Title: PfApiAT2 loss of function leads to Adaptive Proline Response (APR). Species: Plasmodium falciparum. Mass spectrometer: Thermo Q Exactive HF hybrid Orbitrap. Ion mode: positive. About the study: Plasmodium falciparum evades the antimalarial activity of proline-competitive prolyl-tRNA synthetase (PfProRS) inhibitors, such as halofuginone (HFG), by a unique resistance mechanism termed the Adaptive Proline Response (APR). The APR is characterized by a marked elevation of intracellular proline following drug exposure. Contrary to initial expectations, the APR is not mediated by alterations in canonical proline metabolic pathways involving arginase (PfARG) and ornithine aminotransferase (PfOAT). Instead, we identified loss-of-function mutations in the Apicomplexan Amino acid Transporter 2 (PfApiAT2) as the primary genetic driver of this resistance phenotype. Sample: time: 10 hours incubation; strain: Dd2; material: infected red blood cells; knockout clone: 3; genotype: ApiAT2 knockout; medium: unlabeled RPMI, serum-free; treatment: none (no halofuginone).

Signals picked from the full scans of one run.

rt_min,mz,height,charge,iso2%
5.63,714.505,1.1e7,1,-
5.65,332.331,7.1e6,1,-
5.65,690.505,5.6e6,1,11
5.66,182.985,4.1e6,1,13
5.66,141.958,3.3e6,1,8
5.70,202.216,6.5e6,1,-
5.70,304.299,5.8e6,1,-
5.72,158.027,5.4e6,-,-
5.73,186.222,3.2e8,1,1
5.73,334.310,2.8e8,1,3
5.73,616.175,2.2e7,1,8
5.73,788.542,4.7e6,-,-
5.77,407.412,3.2e6,1,34
5.77,368.424,1.1e7,1,3
5.77,300.289,9.4e6,-,-
5.81,358.367,1.7e7,-,-
5.82,359.371,4.2e6,-,-
5.82,356.352,5.2e6,1,-
5.82,124.087,3.1e6,-,-
5.85,284.331,6.3e7,1,2
5.85,288.289,9.9e6,-,-
5.85,242.284,3.9e6,1,-
5.86,202.216,8.1e6,1,-
5.86,330.336,6.9e6,1,2
5.86,258.279,4.9e6,1,-
5.90,144.982,4.6e6,1,-
5.94,186.222,3.4e8,1,-
5.94,214.253,4.1e7,1,1
5.94,407.412,4.2e6,1,-
5.94,230.247,4.2e6,1,-
5.97,141.958,3.1e6,-,-
5.98,284.331,5.5e7,1,2
6.03,74.096,2.9e6,-,-
6.06,130.159,1.4e8,1,-
6.06,131.162,1.2e7,1,-
6.06,141.958,5.6e6,1,6
6.06,182.985,5.5e6,1,12
6.06,124.087,2.8e6,-,-
6.08,74.096,2.9e6,-,-
6.09,228.268,3.8e7,1,1
6.11,158.027,5.6e6,-,-
6.11,112.051,4.6e6,1,-
6.11,258.279,4.1e6,1,-
6.13,144.982,1.2e7,1,42
6.15,146.980,4.5e6,-,-
6.18,74.096,3.6e6,-,-
6.19,369.383,6.8e6,1,3
6.19,158.027,5.1e6,-,-
6.22,144.982,3.8e6,-,-
6.24,158.027,5.3e6,-,-
6.28,158.027,5.6e6,-,-
6.29,74.096,4.4e6,-,-
6.44,158.027,4.8e6,-,-
6.44,74.096,4.8e6,-,-
6.44,124.087,5.3e6,-,-
6.45,74.096,5.1e6,-,-
6.48,158.027,5.3e6,-,-
6.49,124.087,6.3e6,1,-
6.50,74.096,5.6e6,1,-
6.54,74.096,4.9e6,-,-
6.56,74.096,4.2e6,-,-
6.58,158.027,4.8e6,-,-
6.58,766.572,4.5e6,1,-
6.63,782.567,4.0e7,1,-
6.63,780.552,1.2e7,-,-
6.64,781.555,5.5e6,-,-
6.64,744.589,4.7e6,1,-
6.65,428.373,8.9e6,1,5
6.66,87.623,5.6e6,-,-
6.67,788.614,1.2e8,1,12
6.67,786.598,7.7e7,1,-
6.67,87.399,3.7e6,-,-
6.68,784.583,3.1e7,1,-
6.69,774.598,1.4e7,1,12
6.69,426.357,4.2e6,1,-
6.69,772.583,3.8e6,1,-
6.69,84.619,3.4e6,-,-
6.71,84.620,4.9e6,-,-
6.72,84.508,1.2e7,-,-
6.72,84.507,4.0e6,-,-
6.73,760.583,2.5e8,1,13
6.73,758.567,7.2e7,1,-
6.73,84.619,5.6e6,-,-
6.73,84.284,3.5e6,-,-
6.74,746.569,1.4e7,1,-
6.74,756.551,1.1e7,1,-
6.76,81.617,3.7e6,-,-
6.76,748.582,5.5e6,1,12
6.77,734.568,1.3e8,1,11
6.77,732.552,5.5e7,1,-
6.77,730.537,7.9e6,1,-
6.77,81.617,5.7e6,-,-
6.77,84.508,3.1e6,-,-
6.78,400.341,7.2e6,-,-
6.79,720.553,1.1e7,1,11
6.80,706.537,2.3e7,1,10
6.80,704.521,3.6e6,1,-
6.80,74.096,6.6e6,-,-
6.83,158.027,4.4e6,-,-
6.84,74.096,9.0e6,1,-
6.84,260.106,5.8e6,1,4
6.84,124.087,4.4e6,1,-
6.84,120.081,3.0e6,-,-
6.85,166.086,7.1e6,1,-
6.85,124.087,4.3e6,-,-
6.87,128.131,7.9e6,1,-
6.87,158.027,4.7e6,-,-
6.87,74.096,9.4e6,-,-
6.88,174.136,2.4e7,1,-
6.91,146.165,1.3e7,-,-
6.91,101.071,3.1e6,-,-
6.93,74.096,1.1e7,-,-
6.93,158.027,4.4e6,-,-
6.94,138.127,2.4e7,1,-
6.94,158.027,3.9e6,-,-
6.95,74.096,1.4e7,1,-
6.95,186.221,5.4e7,1,1
6.95,146.165,1.7e7,1,-
6.95,334.310,8.1e6,1,3
6.95,130.159,5.2e6,1,-
6.95,182.081,4.0e6,1,-
6.95,101.071,3.3e6,1,-
6.96,203.223,5.0e6,1,1
6.97,158.027,4.0e6,-,-
6.98,74.096,1.2e7,-,-
6.98,124.087,4.6e6,-,-
6.99,158.027,4.4e6,-,-
7.00,74.096,1.1e7,-,-
7.01,292.132,3.1e6,1,4
7.03,74.096,9.2e6,-,-
7.06,74.096,7.4e6,1,-
7.07,158.027,4.2e6,-,-
7.08,74.096,7.5e6,-,-
7.08,86.096,5.2e6,-,-
7.10,785.651,3.6e6,1,-
7.11,132.102,1.8e7,1,-
7.11,86.096,6.4e6,1,-
7.11,158.027,4.4e6,-,-
7.12,74.096,9.8e6,-,-
7.14,146.165,8.8e6,-,-
7.14,158.027,4.3e6,-,-
7.14,74.096,1.8e7,1,-
7.16,74.096,2.7e7,1,-
7.17,74.096,3.2e7,1,-
7.17,146.165,1.1e7,1,-
7.17,158.027,4.3e6,-,-
7.18,165.113,3.8e6,-,-
7.18,74.096,3.8e7,1,-
7.19,146.165,1.1e7,-,-
7.19,165.113,4.0e6,1,-
7.19,650.438,4.0e6,1,9
7.20,74.096,3.7e7,1,-
7.22,158.027,4.4e6,-,-
7.23,731.605,4.7e6,1,-
7.25,74.096,1.7e7,-,-
7.25,132.102,8.0e6,-,-
7.25,86.096,3.7e6,-,-
7.25,165.113,4.1e6,-,-
7.27,158.027,4.4e6,-,-
7.29,74.096,6.8e6,-,-
7.29,703.573,5.2e7,1,11
7.30,90.977,3.0e6,-,-
7.31,74.096,5.3e6,-,-
7.31,725.555,1.5e7,1,10
7.31,793.542,4.1e6,1,-
7.31,701.558,3.6e6,1,-
7.32,158.027,4.0e6,-,-
7.33,146.165,4.0e6,-,-
7.37,431.916,3.5e6,-,-
7.38,236.071,6.1e6,1,-
7.38,228.955,3.4e6,1,-
7.40,226.951,2.9e8,1,-
7.40,158.964,9.7e7,1,1
7.40,430.913,4.8e7,-,-
7.40,362.925,4.3e7,1,-
7.40,498.901,2.5e7,1,-
7.40,566.888,1.9e7,1,4
7.40,634.875,1.5e7,-,-
7.40,294.938,1.3e7,1,2
7.40,702.862,1.3e7,1,-
7.40,770.849,1.1e7,1,5
7.40,90.977,1.1e8,1,-
7.45,102.128,4.7e6,-,-
7.48,102.128,3.0e7,-,-
7.50,158.027,3.7e6,-,-
7.50,102.128,4.6e7,1,-
7.50,103.131,3.2e6,1,-
7.50,146.165,2.8e6,-,-
7.51,90.977,3.2e7,-,-
7.51,130.159,3.5e6,-,-
7.51,165.113,3.5e6,-,-
7.51,103.131,2.9e6,-,-
7.52,74.096,7.9e6,1,-
7.53,158.027,5.1e6,-,-
7.55,90.977,1.1e7,-,-
7.55,72.081,3.7e6,1,-
7.55,80.131,3.2e6,-,-
7.56,170.100,6.3e6,1,1
7.56,118.086,3.9e6,1,-
7.56,162.050,3.6e6,1,-
7.57,126.137,9.8e6,1,1
7.58,74.096,9.3e6,1,-
7.58,80.131,4.7e6,1,-
7.59,164.930,1.1e7,1,-
7.59,142.948,1.6e7,-,-
7.59,102.128,3.0e6,-,-
7.60,165.113,4.7e6,-,-
7.62,262.906,3.9e6,-,-
7.62,74.096,9.9e6,1,-
7.63,158.027,5.1e6,-,-
7.65,104.071,9.2e6,-,-
7.65,87.044,3.3e6,-,-
7.66,86.060,4.6e6,-,-
7.67,87.044,8.2e6,1,1
7.67,104.071,2.2e7,1,-
7.67,86.060,6.8e6,1,-
7.68,180.904,3.4e6,-,-
7.69,196.878,5.0e6,-,-
7.70,158.027,4.7e6,-,-
7.71,174.896,6.7e6,-,-
7.73,122.925,6.3e7,1,15
7.73,206.886,2.3e7,1,21
7.73,290.847,2.1e7,1,30
7.73,212.852,1.2e7,-,-
7.73,274.873,7.5e6,-,-
7.74,223.972,9.6e6,1,15
7.74,261.928,7.0e6,1,21
7.74,345.889,3.5e6,1,31
7.75,148.060,1.6e7,1,1
7.75,130.050,5.0e6,1,-
7.79,158.027,4.6e6,-,-
7.80,74.096,6.5e6,-,-
7.80,215.139,4.8e6,1,-
7.82,158.027,4.4e6,-,-
7.84,158.027,5.1e6,-,-
7.86,255.097,5.5e6,1,1
7.86,123.056,4.7e6,1,-
7.87,74.096,8.5e6,-,-
7.88,130.159,5.3e6,-,-
7.91,74.096,9.0e6,1,-
7.92,74.096,8.7e6,1,-
7.93,348.070,8.0e6,-,-
7.96,158.027,5.2e6,-,-
7.98,315.017,4.2e6,-,-
7.99,308.090,2.8e7,1,4
7.99,330.072,6.6e6,1,1
7.99,346.046,3.0e6,-,-
8.03,277.061,1.3e8,1,9
8.03,132.065,6.2e6,1,-
8.04,158.027,5.7e6,-,-
8.06,239.106,6.8e8,1,4
8.06,261.087,1.1e8,1,4
8.06,477.204,5.2e7,1,7
8.06,499.186,3.9e7,1,9
8.06,515.160,2.1e7,1,15
8.06,240.104,3.8e6,-,-
8.06,737.284,1.0e7,1,16
8.10,298.154,1.3e7,-,-
8.10,368.184,1.1e7,1,3
8.10,283.069,8.1e6,1,5
8.10,133.061,4.5e6,-,-
8.10,521.168,3.0e6,1,9
8.10,299.043,6.3e6,1,10
8.12,315.017,3.1e6,1,13
8.12,130.086,1.3e8,1,-
8.12,84.081,3.8e6,1,-
8.13,174.050,4.9e6,1,-
8.13,152.068,3.2e6,1,-
8.15,231.097,2.1e7,1,1
8.15,116.071,1.2e7,-,-
8.15,158.027,5.6e6,-,-
8.15,130.159,3.5e6,-,-
8.15,253.079,2.9e6,1,-
8.17,267.095,6.3e6,1,1
8.17,245.113,4.3e7,1,1
8.18,268.069,3.3e6,1,8
8.18,147.076,2.2e7,1,-
8.18,130.050,1.8e7,1,1
8.19,116.071,9.6e7,-,-
8.19,169.058,9.9e6,1,-
8.19,130.159,3.9e6,-,-
8.19,185.032,7.3e6,1,1
8.20,70.065,1.1e7,1,-
8.24,176.008,3.2e6,1,-
8.25,70.065,5.5e7,1,-
8.25,160.034,1.8e7,1,-
8.25,138.052,9.0e6,1,-
8.25,116.071,5.8e8,1,-
8.25,297.079,3.5e6,1,-
8.26,70.065,4.8e7,1,-
8.27,158.027,6.1e6,-,-
8.28,117.074,2.4e7,-,-
8.29,203.139,3.4e6,1,-
8.30,70.065,2.3e7,-,-
8.32,247.166,2.0e8,1,1
8.32,124.087,4.6e7,1,-
8.32,74.096,8.8e6,-,-
8.32,209.089,4.9e6,1,-
8.33,187.108,1.2e8,1,-
8.33,130.159,4.6e6,-,-
8.33,248.163,3.9e6,-,-
8.33,104.107,2.7e7,1,-
8.35,158.027,5.9e6,-,-
8.38,190.107,3.5e6,1,-
8.41,104.107,4.7e8,1,-
8.41,74.096,7.2e6,-,-
8.42,105.110,3.4e7,1,-
8.42,104.107,5.9e8,1,-
8.45,217.118,4.7e6,1,-
8.46,170.032,4.1e6,-,-
8.46,130.159,3.4e6,-,-
8.46,154.058,2.9e6,-,-
8.46,132.077,6.9e7,1,-
8.46,74.096,8.5e6,-,-
8.46,218.138,8.3e6,-,-
8.49,116.071,4.0e6,-,-
8.49,105.111,5.4e6,-,-
8.50,74.096,1.1e7,-,-
8.51,74.096,1.2e7,-,-
8.51,160.133,2.7e7,1,-
8.52,191.066,3.2e6,1,-
8.53,116.071,2.9e6,-,-
8.54,158.027,5.8e6,-,-
8.56,74.096,1.2e7,-,-
8.60,124.087,3.2e6,-,-
8.61,74.096,1.3e7,-,-
8.63,334.310,1.4e7,1,2
8.63,130.159,6.7e6,-,-
8.66,158.027,5.5e6,-,-
8.69,262.128,2.9e6,1,-
8.71,151.035,2.6e7,-,-
8.71,128.019,1.8e7,-,-
8.71,153.033,3.6e6,-,-
8.73,110.009,2.1e7,1,14
8.74,151.035,3.0e7,1,14
8.74,152.036,3.6e6,1,-
8.74,265.015,3.0e6,1,28
8.74,128.019,2.1e7,1,15
8.74,241.999,4.7e6,1,29
8.74,169.046,3.0e6,-,-
8.75,158.027,5.8e6,-,-
8.80,158.027,6.0e6,-,-
8.80,74.096,1.2e7,-,-
8.81,204.123,1.6e8,1,1
8.82,146.117,5.1e6,-,-
8.84,158.027,5.4e6,-,-
8.86,74.096,1.0e7,-,-
8.86,262.164,1.3e7,1,1
8.90,74.096,1.1e7,-,-
8.90,230.113,6.7e6,-,-
8.90,167.013,3.7e6,-,-
8.92,146.117,7.0e7,1,-
8.92,147.121,5.4e6,1,-
8.94,143.997,3.0e6,-,-
8.96,84.960,3.7e6,-,-
8.97,162.112,4.4e7,-,-
8.97,125.986,1.1e7,1,1
8.97,167.013,5.3e6,-,-
9.00,162.112,8.7e7,1,-
9.00,74.096,9.0e6,-,-
9.00,188.128,7.8e6,1,-
9.07,158.027,6.3e6,-,-
9.07,74.096,9.9e6,-,-
9.10,131.118,1.6e7,1,-
9.14,118.086,1.8e8,1,-
9.14,140.068,3.5e6,-,-
9.16,146.165,4.2e6,-,-
9.19,74.096,8.4e6,-,-
9.23,130.159,7.2e6,1,-
9.23,146.165,4.2e6,-,-
9.26,74.096,8.2e6,-,-
9.29,74.096,7.2e6,-,-
9.30,157.170,1.7e7,1,1
9.30,74.096,8.1e6,-,-
9.32,158.027,6.1e6,-,-
9.33,175.119,1.2e8,1,-
9.34,158.027,6.1e6,-,-
9.38,74.096,7.9e6,-,-
9.39,132.102,4.3e6,1,-
9.40,144.102,1.2e7,1,-
9.40,116.071,3.1e6,-,-
9.41,74.096,7.7e6,-,-
9.41,156.077,6.2e6,-,-
9.42,158.027,6.2e6,-,-
9.44,156.077,1.1e7,-,-
9.45,116.071,7.8e6,1,1
9.45,133.097,4.7e6,1,-
9.45,123.056,3.3e6,1,-
9.47,72.081,1.8e7,-,-
9.48,74.096,7.6e6,-,-
9.48,89.107,4.1e6,-,-
9.49,74.096,7.4e6,-,-
9.50,72.081,1.8e7,1,-
9.50,89.107,6.0e6,-,-
9.53,146.165,5.1e6,-,-
9.54,72.081,4.3e7,1,-
9.54,89.107,1.2e7,1,-
9.54,156.077,1.2e7,-,-
9.54,189.134,3.2e6,1,-
9.55,72.081,4.4e7,1,-
